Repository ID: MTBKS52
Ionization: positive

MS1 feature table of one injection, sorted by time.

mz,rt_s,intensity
635.628,1054,5.6e1
641.593,1054,5.2e1
695.670,1054,4.6e1
313.243,1054,3.1e1
693.715,1054,2.6e1
136.023,1054,1.5e1
628.575,1054,5.4e1
716.701,1054,5.2e1
546.503,1054,3.7e1
518.461,1054,2.9e1
684.633,1055,4.7e1
679.693,1055,4.0e1
712.671,1055,3.6e1
727.687,1055,2.3e1
341.274,1055,1.9e1
457.354,1055,1.5e1
479.452,1055,1.4e1
649.640,1055,5.4e1
663.673,1055,4.7e1
143.154,1055,2.5e1
555.461,1055,1.8e1
331.211,1055,1.4e1
105.958,1056,6.2e1
445.324,1056,3.5e1
533.476,1056,3.0e1
716.687,1056,5.5e1
526.538,1056,4.9e1
545.481,1056,3.3e1
765.533,1056,2.1e1
686.456,1056,1.8e1
533.376,1056,1.6e1
554.446,1056,1.0e1
158.967,1057,6.0e1
430.922,1057,5.8e1
141.140,1057,5.2e1
764.553,1057,4.0e1
766.735,1057,3.4e1
598.501,1057,2.1e1
673.910,1057,1.5e1
675.660,1057,5.2e1
659.630,1057,4.9e1
722.699,1057,4.5e1
401.947,1057,3.3e1
170.101,1057,1.1e1
577.544,1058,6.1e1
129.989,1058,3.5e1
498.908,1058,2.3e1
242.926,1058,1.9e1
617.573,1058,5.8e1
629.574,1058,5.1e1
627.569,1058,4.9e1
730.696,1058,4.7e1
362.934,1058,3.5e1
740.700,1058,3.0e1
469.928,1058,2.9e1
102.095,1058,2.3e1
619.600,1059,6.3e1
536.514,1059,5.7e1
751.535,1059,4.6e1
625.641,1059,3.6e1
371.281,1059,3.1e1
493.462,1059,2.5e1
498.899,1059,2.3e1
500.516,1059,1.7e1
645.603,1059,6.2e1
661.623,1059,5.7e1
760.745,1059,3.2e1
541.559,1059,2.3e1
694.681,1060,6.1e1
670.617,1060,5.1e1
519.465,1060,2.8e1
506.481,1060,2.8e1
763.538,1060,1.8e1
779.710,1060,1.6e1
524.518,1060,6.1e1
698.655,1060,4.7e1
443.340,1060,3.8e1
129.992,1060,3.6e1
693.726,1060,2.8e1
484.488,1060,2.2e1
574.536,1061,6.4e1
637.648,1061,6.1e1
572.519,1061,4.5e1
525.511,1061,3.8e1
557.485,1061,3.2e1
543.459,1061,2.7e1
686.658,1061,6.1e1
654.603,1061,4.7e1
691.670,1061,3.8e1
544.476,1061,2.8e1
612.603,1062,6.0e1
629.587,1062,5.1e1
673.628,1062,4.8e1
559.500,1062,3.6e1
717.682,1062,3.5e1
542.574,1062,2.9e1
338.352,1062,5.9e1
357.267,1062,4.6e1
571.505,1062,4.2e1
772.774,1062,1.5e1
135.008,1062,1.1e1
553.561,1063,5.1e1
537.519,1063,4.6e1
522.504,1063,4.5e1
626.660,1063,4.4e1
697.647,1063,3.9e1
519.476,1063,3.4e1
545.495,1063,3.2e1
724.680,1063,3.0e1
708.519,1063,2.5e1
273.170,1063,2.3e1
704.698,1063,5.8e1
551.539,1063,5.7e1
613.550,1063,4.9e1
547.501,1063,4.8e1
525.526,1063,4.3e1
512.519,1063,3.9e1
494.472,1063,3.3e1
557.474,1063,2.9e1
498.498,1063,2.9e1
513.426,1063,2.8e1
583.493,1063,2.7e1
466.440,1063,2.2e1
536.517,1064,6.3e1
656.614,1064,6.2e1
534.500,1064,5.5e1
641.591,1064,4.3e1
663.469,1064,4.3e1
217.109,1064,2.8e1
770.748,1064,2.7e1
197.974,1064,1.1e1
250.179,1064,9.4e0
642.590,1064,6.1e1
563.538,1064,5.8e1
675.666,1064,4.7e1
265.966,1064,4.5e1
539.541,1064,4.5e1
491.439,1064,2.1e1
497.492,1064,1.9e1
452.406,1064,1.6e1
645.602,1065,5.7e1
615.560,1065,5.6e1
533.486,1065,4.7e1
496.486,1065,3.6e1
740.693,1065,3.0e1
514.537,1065,2.4e1
528.556,1065,2.0e1
147.992,1065,1.5e1
567.565,1065,6.4e1
589.556,1065,6.1e1
651.663,1065,5.4e1
684.645,1065,5.2e1
573.512,1065,4.8e1
523.506,1065,4.7e1
521.477,1065,4.3e1
541.555,1065,3.1e1
492.451,1065,2.5e1
415.300,1065,2.3e1
751.535,1065,2.2e1
575.531,1066,5.6e1
628.583,1066,5.4e1
669.619,1066,4.3e1
733.577,1066,3.6e1
572.502,1066,4.8e1
627.565,1066,4.6e1
510.506,1066,4.3e1
558.507,1066,4.2e1
711.654,1066,3.1e1
480.456,1066,2.9e1
747.602,1066,2.1e1
649.640,1067,6.1e1
614.564,1067,5.9e1
561.511,1067,5.6e1
531.458,1067,4.0e1
549.516,1068,5.4e1
553.551,1068,5.0e1
145.989,1068,3.6e1
743.593,1069,2.8e1
789.589,1069,1.8e1
102.035,1069,4.7e1
109.966,1070,3.5e1
139.929,1070,3.4e1
328.890,1070,2.2e1
358.819,1070,5.6e1
325.827,1070,2.9e1
201.012,1071,5.3e1
217.866,1071,2.3e1
259.892,1071,6.2e1
260.892,1071,2.8e1
446.720,1072,2.6e1
212.888,1072,2.1e1
520.716,1072,1.8e1
425.769,1073,4.2e1
396.749,1073,3.8e1
342.828,1073,2.8e1
174.958,1073,5.0e1
256.906,1073,4.5e1
312.823,1073,2.8e1
129.954,1073,1.9e1
133.930,1074,5.5e1
